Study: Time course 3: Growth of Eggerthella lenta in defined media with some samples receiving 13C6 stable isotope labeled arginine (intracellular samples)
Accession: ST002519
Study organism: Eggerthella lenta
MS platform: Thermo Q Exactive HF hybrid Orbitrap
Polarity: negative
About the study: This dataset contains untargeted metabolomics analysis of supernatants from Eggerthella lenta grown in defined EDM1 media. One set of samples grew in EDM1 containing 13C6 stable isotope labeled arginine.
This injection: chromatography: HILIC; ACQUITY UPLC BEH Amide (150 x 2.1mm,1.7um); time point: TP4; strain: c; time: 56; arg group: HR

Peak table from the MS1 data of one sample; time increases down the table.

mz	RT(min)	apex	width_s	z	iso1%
272.8834	7.58	3.6e4	4	-	-
328.9041	7.58	2.6e4	12	-	-
104.9538	7.58	2.2e4	20	-	-
197.9632	7.58	1.6e4	10	-	-
443.8658	7.58	1.6e4	7	-	-
264.9345	7.58	1.4e4	22	-	-
303.9135	7.58	1.3e4	16	-	-
185.9161	7.58	1.2e4	15	-	-
172.9579	7.60	7.7e4	6	-	-
218.9634	7.60	4.2e4	5	-	-
278.0260	7.60	2.0e4	9	-	-
332.9223	7.60	2.0e4	5	-	-
129.9757	7.61	1.9e5	6	-	-
115.9167	7.61	3.9e4	6	-	-
144.9301	7.61	3.6e4	9	-	-
320.8910	7.61	2.1e4	7	-	-
254.9265	7.61	1.8e4	6	-	-
371.9011	7.61	1.7e4	10	-	-
144.9327	7.62	1.5e4	10	-	-
439.8884	7.62	1.4e4	4	-	-
248.0541	7.63	3.7e4	4	-	-
316.0414	7.63	3.5e4	4	-	-
131.0350	7.63	3.2e4	17	-	-
452.0168	7.63	2.2e4	4	-	-
384.0291	7.63	1.6e4	5	-	-
520.0035	7.63	1.5e4	4	-	-
192.0667	7.64	1.7e5	100	-	-
115.9430	7.64	1.3e5	4	-	-
144.9167	7.64	3.1e4	14	-	-
128.0615	7.64	2.4e4	4	-	-
116.0717	7.66	1.8e5	4	-	-
724.8737	7.66	1.1e5	6	1	15
128.0375	7.66	1.8e4	9	-	-
656.8861	7.67	1.7e5	6	1	11
792.8614	7.67	6.8e4	6	1	16
690.8800	7.67	5.8e4	4	-	-
860.8489	7.67	3.9e4	5	-	-
758.8676	7.67	3.9e4	5	-	-
622.8919	7.67	2.9e4	5	-	-
826.8551	7.67	1.7e4	4	-	-
89.0245	7.69	1.8e5	2	-	-
100.9158	7.69	5.6e4	6	-	-
144.9569	7.69	3.4e4	3	-	-
181.9765	7.69	1.4e4	10	-	-
703.8415	7.69	1.3e4	5	-	-
188.0565	7.70	1.1e5	11	-	-
100.9529	7.70	6.9e4	4	-	-
215.9970	7.70	5.0e4	6	-	-
172.0072	7.70	3.2e4	6	-	-
189.0598	7.70	2.7e4	9	-	-
83.9308	7.70	1.8e4	25	-	-
318.9524	7.70	1.6e4	9	-	-
414.0011	7.70	1.5e4	7	-	-
386.9402	7.70	1.4e4	6	-	-
130.0509	7.71	1.9e5	9	-	-
129.9363	7.71	1.6e5	11	-	-
98.0248	7.71	1.2e5	145	-	-
119.0350	7.71	5.8e4	16	-	-
129.0194	7.71	5.8e4	25	-	-
146.0459	7.71	4.6e4	28	-	-
181.0719	7.71	3.9e4	4	-	-
131.0713	7.71	3.3e4	15	-	-
133.0507	7.71	2.7e4	27	-	-
287.9561	7.71	2.0e4	3	-	-
289.9571	7.71	1.9e4	3	-	-
188.8877	7.71	1.9e4	11	-	-
132.0303	7.71	1.8e4	9	-	-
184.0592	7.71	1.8e4	4	-	-
400.9095	7.71	1.6e4	12	-	-
286.9575	7.71	1.6e4	5	-	-
178.0510	7.71	1.6e4	6	-	-
189.8890	7.71	1.4e4	6	-	-
147.9469	7.71	1.4e4	13	-	-
260.9943	7.71	1.4e4	5	-	-
92.0255	7.71	1.4e4	8	-	-
222.1192	7.71	1.4e4	9	-	-
454.9277	7.71	1.3e4	6	-	-
478.8485	7.71	1.3e4	13	-	-
468.8973	7.71	1.3e4	13	-	-
604.8720	7.71	1.2e4	9	-	-
118.0510	7.73	1.2e5	8	-	-
171.9318	7.73	6.4e4	20	-	-
198.9943	7.73	3.9e4	5	-	-
114.0561	7.73	3.8e4	7	-	-
145.0507	7.73	2.1e4	10	-	-
196.0229	7.73	2.0e4	10	-	-
207.0512	7.73	1.9e4	6	-	-
130.9365	7.73	1.8e4	6	-	-
374.9068	7.73	1.7e4	6	-	-
212.9894	7.73	1.4e4	6	-	-
142.0510	7.74	1.6e5	112	-	-
100.9262	7.74	4.5e4	34	-	-
410.8609	7.74	1.8e4	11	-	-
85.9466	7.74	1.5e4	11	-	-
598.8540	7.74	1.5e4	6	-	-
388.8785	7.74	1.3e4	4	-	-
174.9262	7.75	1.2e5	21	1	18
175.9247	7.75	3.5e4	16	-	-
342.8731	7.75	2.6e4	6	-	-
306.9193	7.75	2.0e4	6	-	-
201.9577	7.75	1.8e4	22	-	-
401.9259	7.75	1.8e4	5	-	-
145.9309	7.75	1.4e4	29	-	-
130.0510	7.76	1.8e5	3	-	-
394.8909	7.76	1.4e5	8	1	8
326.9035	7.76	1.3e5	13	-	-
223.9087	7.76	1.1e5	27	-	-
197.9632	7.76	6.0e4	26	-	-
462.8789	7.76	3.9e4	8	-	-
320.8909	7.76	2.7e4	6	-	-
333.9385	7.76	2.7e4	9	-	-
530.8662	7.76	2.5e4	6	-	-
238.9318	7.76	1.9e4	14	-	-
98.9069	7.76	1.9e4	14	-	-
332.9223	7.76	1.4e4	11	-	-
330.8995	7.76	1.4e4	22	-	-
173.8858	7.76	1.3e4	9	-	-
115.8986	7.77	7.1e4	5	-	-
90.9874	7.77	4.6e4	8	-	-
144.8929	7.77	3.5e4	8	-	-
252.9036	7.77	2.6e4	19	-	-
265.9506	7.77	1.7e4	9	-	-
90.9987	7.77	1.7e4	6	-	-
128.0086	7.77	1.7e4	27	-	-
61.9797	7.77	1.6e4	5	-	-
116.0133	7.77	1.5e4	9	-	-
236.9528	7.81	1.4e4	34	-	-
316.8747	7.81	1.4e4	24	-	-
343.8938	7.81	1.3e4	24	-	-
130.0509	7.82	1.5e5	28	-	-
258.9160	7.82	9.7e4	27	-	-
148.0438	7.82	2.6e4	13	-	-
116.9335	7.82	1.4e4	3	-	-
121.9046	7.82	1.4e4	24	-	-
411.8813	7.82	1.3e4	24	-	-
96.9696	7.83	7.0e4	9	-	-
175.0183	7.83	4.6e4	4	-	-
328.9039	7.83	3.0e4	19	-	-
259.9960	7.83	1.6e4	3	-	-
196.9031	7.83	1.6e4	29	-	-
136.8631	7.85	2.5e4	25	-	-
403.8788	7.86	1.3e4	24	-	-
100.9145	7.87	4.9e4	4	-	-
472.8344	7.87	1.9e4	24	-	-
375.8782	7.87	1.5e4	24	-	-
115.8973	7.88	8.9e4	12	-	-
144.9318	7.88	1.7e4	5	-	-
144.9433	7.88	1.6e4	25	-	-
244.8488	7.88	1.4e4	21	-	-
98.9392	7.89	1.7e5	7	-	-
114.9341	7.89	1.1e5	62	-	-
184.9160	7.89	6.3e4	27	-	-
195.9059	7.89	6.2e4	39	-	-
229.9011	7.89	5.8e4	24	-	-
100.9156	7.89	5.7e4	5	-	-
144.8906	7.89	5.0e4	7	-	-
135.8948	7.89	4.9e4	22	-	-
119.9075	7.89	4.3e4	26	-	-
200.8590	7.89	4.0e4	19	-	-
199.8511	7.89	3.0e4	21	-	-
256.8464	7.89	2.9e4	23	-	-
144.9300	7.89	2.2e4	24	-	-
104.9539	7.89	2.1e4	25	-	-
148.9188	7.89	1.9e4	22	-	-
146.9343	7.89	1.9e4	20	-	-
183.9344	7.89	1.8e4	21	-	-
189.9212	7.89	1.5e4	23	-	-
163.8974	7.91	1.2e5	26	-	-
192.9288	7.91	7.3e4	27	-	-
312.8364	7.91	6.3e4	19	1	29
335.8913	7.91	5.3e4	25	1	14
165.8944	7.91	4.6e4	25	-	-
194.9242	7.91	3.5e4	25	-	-
260.9162	7.91	2.5e4	24	-	-
91.0003	7.91	2.4e4	9	-	-
386.8416	7.91	2.0e4	22	-	-
229.8744	7.91	1.5e4	19	-	-
136.8917	7.93	1.4e5	21	-	-
224.9086	7.93	2.2e4	27	-	-
199.9694	7.94	2.8e4	3	-	-
132.9001	7.94	2.3e4	9	-	-
174.8872	7.94	1.5e4	28	-	-
219.8456	7.94	1.4e4	17	-	-
239.9032	7.95	2.8e4	24	-	-
191.9323	7.95	1.5e4	25	-	-
207.9312	7.97	2.8e4	28	-	-
275.8799	7.97	1.7e4	18	-	-
206.9060	7.97	1.4e4	18	-	-
285.9088	7.98	3.9e4	22	-	-
294.8310	7.98	3.2e4	19	-	-
178.9033	7.98	2.2e4	26	-	-
137.8918	7.98	1.8e4	19	-	-
91.0001	7.98	1.7e4	6	-	-
209.9192	7.98	1.6e4	12	-	-
212.0205	7.98	1.3e4	9	-	-
128.0099	7.98	1.3e4	14	-	-
216.8538	8.00	5.4e4	32	-	-
192.9114	8.00	2.5e4	28	-	-
213.8799	8.01	1.4e5	19	-	-
98.9392	8.01	1.3e5	21	1	4
115.9241	8.01	8.9e4	4	-	-
201.9062	8.01	6.7e4	48	-	-
160.9355	8.01	6.5e4	23	-	-
180.8997	8.01	4.6e4	24	-	-
100.9530	8.01	3.7e4	9	-	-
115.9253	8.01	3.7e4	16	-	-
115.9264	8.01	3.6e4	4	-	-
144.8921	8.01	3.2e4	21	-	-
116.9306	8.01	2.9e4	4	-	-
159.9392	8.01	2.0e4	43	-	-
189.9317	8.01	2.0e4	19	-	-
265.8511	8.01	1.8e4	21	-	-
274.8912	8.01	1.5e4	24	-	-
185.9113	8.01	1.3e4	22	-	-
111.0200	8.03	1.4e5	48	1	6
118.0510	8.03	1.2e5	17	-	-
177.9031	8.03	1.1e5	26	-	-
115.9433	8.03	7.6e4	6	-	-
273.8912	8.03	7.3e4	25	-	-
115.8988	8.03	6.1e4	7	-	-
215.8768	8.03	5.4e4	19	-	-
161.9137	8.03	4.6e4	19	-	-
144.9550	8.03	4.2e4	12	-	-
116.9514	8.03	3.4e4	15	-	-
233.9708	8.03	3.2e4	3	-	-
101.9415	8.03	1.8e4	12	-	-
238.8702	8.03	1.4e4	19	-	-
117.0433	8.03	1.4e4	9	-	-
231.9983	8.03	1.4e4	6	-	-
128.0626	8.03	1.4e4	6	-	-
154.9656	8.04	1.8e5	3	-	-
100.9298	8.04	1.7e4	8	-	-
144.9164	8.05	1.8e4	7	-	-
164.8975	8.05	1.4e4	24	-	-
135.0107	8.05	1.3e4	25	-	-
388.8421	8.06	1.5e4	16	-	-
142.9818	8.06	1.4e4	22	-	-
192.9001	8.07	2.6e4	24	-	-
159.8869	8.07	1.5e4	9	-	-
102.9488	8.08	4.3e4	28	-	-
257.8195	8.08	2.4e4	12	-	-
162.8391	8.08	1.3e4	19	-	-
116.9061	8.10	3.0e4	15	-	-
182.8966	8.11	1.4e4	12	-	-
134.8651	8.12	5.6e4	9	-	-
90.9878	8.12	5.2e4	12	-	-
188.9333	8.12	3.3e4	28	-	-
115.9163	8.12	2.7e4	8	-	-
408.8237	8.12	1.9e4	22	-	-
325.8624	8.12	1.9e4	21	-	-
187.8611	8.12	1.8e4	15	-	-
349.8675	8.12	1.6e4	13	-	-
267.8482	8.12	1.5e4	18	-	-
317.8305	8.12	1.5e4	14	-	-
194.8555	8.12	1.5e4	3	-	-
197.8900	8.12	1.4e4	17	-	-
132.8679	8.13	9.1e4	26	-	-
102.9569	8.13	4.6e4	27	-	-
207.9187	8.13	4.0e4	22	-	-
214.8799	8.13	3.2e4	15	-	-
109.0295	8.13	2.8e4	42	-	-
153.8686	8.13	2.7e4	17	-	-
255.8224	8.13	2.4e4	12	-	-
169.8340	8.13	2.2e4	6	-	-
91.0003	8.13	2.2e4	6	-	-
243.8995	8.13	2.0e4	7	-	-
264.8820	8.13	1.9e4	17	-	-
336.8590	8.13	1.8e4	17	-	-
167.8367	8.13	1.8e4	6	-	-
367.9068	8.13	1.7e4	8	-	-
155.8657	8.13	1.6e4	17	-	-
254.9267	8.13	1.5e4	28	-	-
275.9062	8.13	1.4e4	24	-	-
170.8709	8.13	1.3e4	24	-	-
240.9111	8.13	1.3e4	18	-	-
262.9120	8.13	1.3e4	24	-	-
96.9697	8.15	1.2e5	17	-	-
116.9307	8.15	3.0e4	4	-	-
170.8333	8.15	1.4e4	12	-	-
265.9818	8.17	1.9e4	9	-	-
165.0226	8.17	1.9e4	20	-	-
101.9338	8.18	2.0e5	6	-	-
105.0194	8.18	6.9e4	6	-	-
249.9421	8.18	4.9e4	6	-	-
207.9470	8.18	4.1e4	7	-	-
305.9976	8.18	3.1e4	6	-	-
326.9668	8.18	3.1e4	7	-	-
190.8885	8.18	3.0e4	12	-	-
116.9062	8.18	2.8e4	9	-	-
296.9616	8.18	2.6e4	6	-	-
271.0162	8.18	2.6e4	6	-	-
149.0455	8.18	2.0e4	4	-	-
84.9387	8.18	2.0e4	6	-	-
243.9973	8.18	1.8e4	7	-	-
184.8898	8.18	1.7e4	10	-	-
137.0244	8.18	1.6e4	56	-	-
98.9543	8.18	1.5e4	3	-	-
302.0214	8.20	1.7e5	3	1	14
327.0788	8.20	1.6e5	4	-	-
155.9759	8.20	1.3e5	3	-	-
254.0259	8.20	1.2e5	7	-	-
176.0096	8.20	1.1e5	6	-	-
173.9864	8.20	9.5e4	4	-	-
304.9846	8.20	9.1e4	3	1	13
409.0795	8.20	8.0e4	3	-	-
405.0217	8.20	7.7e4	5	1	14
240.0209	8.20	6.9e4	3	-	-
327.0055	8.20	6.9e4	5	-	-
238.0099	8.20	6.7e4	6	-	-
157.9312	8.20	6.4e4	5	-	-
378.0375	8.20	5.4e4	3	-	-
181.0926	8.20	5.4e4	5	-	-
189.9403	8.20	5.4e4	6	-	-
256.9848	8.20	5.2e4	3	-	-
201.9732	8.20	4.8e4	4	-	-
478.0751	8.20	4.7e4	3	-	-
119.0479	8.20	4.2e4	3	-	-
325.9976	8.20	3.7e4	3	-	-
359.0163	8.20	3.2e4	4	-	-
341.0300	8.20	3.1e4	4	-	-
304.0529	8.20	2.6e4	3	-	-
178.1099	8.20	2.3e4	3	-	-
293.1762	8.20	2.1e4	7	-	-
243.9239	8.20	1.8e4	5	-	-
288.0255	8.20	1.8e4	3	-	-
178.0178	8.20	1.7e4	3	-	-
158.9392	8.20	1.6e4	6	-	-
156.9836	8.20	1.5e4	4	-	-
256.0862	8.20	1.5e4	4	-	-
300.9200	8.20	1.5e4	6	-	-
212.0200	8.20	1.5e4	8	-	-
192.8904	8.20	1.3e4	11	-	-
138.9706	8.20	1.2e5	3	-	-
186.9340	8.20	1.2e5	6	-	-
116.0717	8.20	1.1e5	27	-	-
257.9689	8.20	8.4e4	6	1	12
291.0296	8.20	8.2e4	3	-	-
68.9958	8.20	7.8e4	91	-	-
72.0091	8.20	6.6e4	3	-	-
203.9367	8.20	5.5e4	6	-	-
395.0665	8.20	5.5e4	4	-	-
142.9439	8.20	5.1e4	5	-	-
143.9520	8.20	5.0e4	4	-	-
262.9734	8.20	4.2e4	6	-	-
147.0299	8.20	3.9e4	6	-	-
390.8706	8.20	3.8e4	8	1	31
178.0067	8.20	3.7e4	6	-	-
171.9470	8.20	3.6e4	41	-	-
275.0654	8.20	3.4e4	4	-	-
362.8759	8.20	3.0e4	6	-	-
221.9029	8.20	2.9e4	7	-	-
329.0033	8.20	2.7e4	4	-	-
137.0357	8.20	2.3e4	42	-	-
216.0280	8.20	2.2e4	5	-	-
354.0242	8.20	2.0e4	3	-	-
325.9564	8.20	2.0e4	6	-	-
214.0388	8.20	1.8e4	4	-	-
247.9903	8.20	1.6e4	6	-	-
84.0091	8.20	1.6e4	9	-	-
234.9659	8.20	1.5e4	7	-	-
113.9415	8.20	1.5e4	5	-	-
394.9932	8.20	1.5e4	4	-	-
212.1297	8.20	1.4e4	11	-	-
293.0290	8.20	1.4e4	4	-	-
215.9812	8.20	1.4e4	6	-	-
480.0752	8.20	1.4e4	3	-	-
356.0251	8.20	1.4e4	3	-	-
85.9466	8.20	1.4e4	13	-	-
127.0149	8.20	1.4e4	8	-	-
463.0541	8.20	1.3e4	5	-	-
89.0245	8.22	1.9e5	6	-	-
100.9366	8.22	3.3e4	6	-	-
61.9792	8.22	2.7e4	19	-	-
198.9793	8.22	2.4e4	5	-	-
267.9529	8.22	2.3e4	6	-	-
202.0126	8.22	1.9e4	6	-	-
499.0489	8.22	1.5e4	4	-	-
245.9208	8.22	1.3e4	5	-	-
248.9219	8.23	1.9e5	7	1	10
90.9877	8.23	5.4e4	13	-	-
358.0086	8.23	1.8e4	6	-	-
204.9321	8.23	1.7e4	6	-	-
231.9997	8.24	7.1e4	5	-	-
322.0134	8.24	4.1e4	8	-	-
263.9816	8.24	4.0e4	8	-	-
115.9447	8.24	3.7e4	5	-	-
331.9690	8.24	2.9e4	6	-	-
100.9531	8.24	2.6e4	9	-	-
147.9270	8.24	2.1e4	16	-	-
116.9240	8.24	2.0e4	6	-	-
390.0012	8.24	1.6e4	9	-	-
238.8702	8.24	1.5e4	20	-	-
182.0572	8.24	1.3e4	3	-	-
270.9430	8.24	1.3e4	9	-	-
422.0123	8.24	1.3e4	6	-	-
316.9094	8.25	4.4e4	22	-	-
285.9633	8.25	3.3e4	10	-	-
143.9156	8.25	1.8e4	23	-	-
274.8912	8.25	1.5e4	14	-	-
212.0171	8.25	1.4e4	47	-	-
